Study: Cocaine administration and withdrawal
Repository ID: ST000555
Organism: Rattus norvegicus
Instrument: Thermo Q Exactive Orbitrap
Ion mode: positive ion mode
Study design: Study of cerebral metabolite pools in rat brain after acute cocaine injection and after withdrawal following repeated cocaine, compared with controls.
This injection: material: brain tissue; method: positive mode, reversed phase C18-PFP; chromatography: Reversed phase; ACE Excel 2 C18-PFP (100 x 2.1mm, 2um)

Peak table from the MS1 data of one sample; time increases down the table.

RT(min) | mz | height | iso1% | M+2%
3.40 | 964.8 | 2.8e4 | - | -
3.40 | 747.7 | 2.8e4 | - | -
3.41 | 919.5 | 3.3e4 | 59 | -
3.41 | 981.2 | 3.2e4 | - | -
3.41 | 99.1 | 3.1e4 | - | -
3.41 | 877.2 | 2.9e4 | 58 | -
3.41 | 923.0 | 2.7e4 | - | -
3.42 | 130.2 | 1.1e5 | - | -
3.42 | 870.4 | 7.8e4 | - | -
3.42 | 622.1 | 4.1e4 | - | -
3.42 | 751.6 | 3.4e4 | - | -
3.42 | 873.0 | 3.2e4 | - | -
3.42 | 730.1 | 3.1e4 | - | -
3.42 | 719.6 | 3.0e4 | 70 | -
3.42 | 698.9 | 2.9e4 | - | -
3.42 | 740.5 | 2.9e4 | - | -
3.42 | 208.1 | 5.5e4 | - | -
3.42 | 95.0 | 4.4e4 | - | -
3.42 | 638.2 | 3.4e4 | - | -
3.43 | 916.7 | 4.5e4 | 68 | -
3.43 | 912.0 | 3.7e4 | - | -
3.43 | 320.3 | 3.5e4 | - | -
3.43 | 258.2 | 3.4e4 | - | -
3.43 | 935.2 | 3.3e4 | - | -
3.43 | 805.1 | 3.2e4 | - | -
3.43 | 821.8 | 2.9e4 | 44 | -
3.43 | 745.1 | 2.7e4 | - | -
3.44 | 445.9 | 9.9e4 | - | -
3.44 | 166.2 | 9.8e4 | - | -
3.44 | 335.2 | 9.0e4 | - | -
3.44 | 446.9 | 7.5e4 | - | -
3.44 | 379.6 | 5.5e4 | - | -
3.44 | 812.1 | 4.4e4 | - | -
3.44 | 896.6 | 4.2e4 | - | -
3.44 | 749.1 | 4.0e4 | - | -
3.44 | 999.3 | 3.5e4 | - | -
3.44 | 979.1 | 3.2e4 | - | -
3.44 | 898.7 | 3.1e4 | - | -
3.44 | 758.3 | 3.0e4 | - | -
3.44 | 888.9 | 3.0e4 | - | -
